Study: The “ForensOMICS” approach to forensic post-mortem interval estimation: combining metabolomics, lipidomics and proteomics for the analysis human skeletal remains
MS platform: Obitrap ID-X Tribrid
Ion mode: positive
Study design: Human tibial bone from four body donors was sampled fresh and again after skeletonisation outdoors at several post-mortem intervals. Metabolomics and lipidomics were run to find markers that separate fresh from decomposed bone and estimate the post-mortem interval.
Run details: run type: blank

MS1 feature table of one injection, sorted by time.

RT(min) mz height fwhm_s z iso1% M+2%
8.03 568.478 2.9e5 4 - - -
8.03 835.619 2.9e5 7 - - -
8.03 686.541 2.9e5 1 - - -
8.03 1097.796 2.8e5 1 - - -
8.03 504.368 2.2e5 5 - - -
8.03 673.998 2.1e5 7 - - -
8.03 966.694 2.1e5 4 - - -
8.03 931.636 2.1e5 2 - - -
8.03 994.752 2.1e5 4 - - -
8.03 783.563 2.0e5 5 - - -
8.03 771.553 2.0e5 1 - - -
8.03 1126.830 1.9e5 6 - - -
8.03 745.587 1.9e5 16 - - -
8.03 612.468 1.7e5 14 - - -
8.04 717.555 2.1e5 4 - - -
8.04 752.516 2.1e5 4 - - -
8.04 651.986 1.9e5 4 - - -
8.04 539.719 2.6e5 2 - - -
8.04 514.879 1.8e5 5 - - -
8.05 848.271 4.5e5 4 1 82 83
8.05 876.302 2.4e5 4 - - -
8.05 622.773 2.0e5 2 - - -
8.05 681.141 1.7e5 5 - - -
8.06 946.654 2.0e5 4 - - -
8.07 598.489 4.6e5 2 1 42 -
8.07 1184.844 3.3e5 2 - - -
8.07 864.624 3.2e5 3 - - -
8.07 945.651 3.1e5 5 - - -
8.07 555.466 2.2e5 10 - - -
8.07 751.518 2.1e5 1 - - -
8.07 1170.856 1.9e5 3 - - -
8.07 821.603 1.8e5 9 - - -
8.07 908.651 1.7e5 5 - - -
8.08 580.931 2.0e5 7 - - -
8.09 865.596 4.8e5 3 - - -
8.09 539.050 4.8e5 3 - - -
8.09 436.364 4.3e5 14 - - -
8.09 554.426 4.0e5 4 1 35 -
8.09 524.452 3.9e5 3 - - -
8.09 859.103 3.3e5 2 - - -
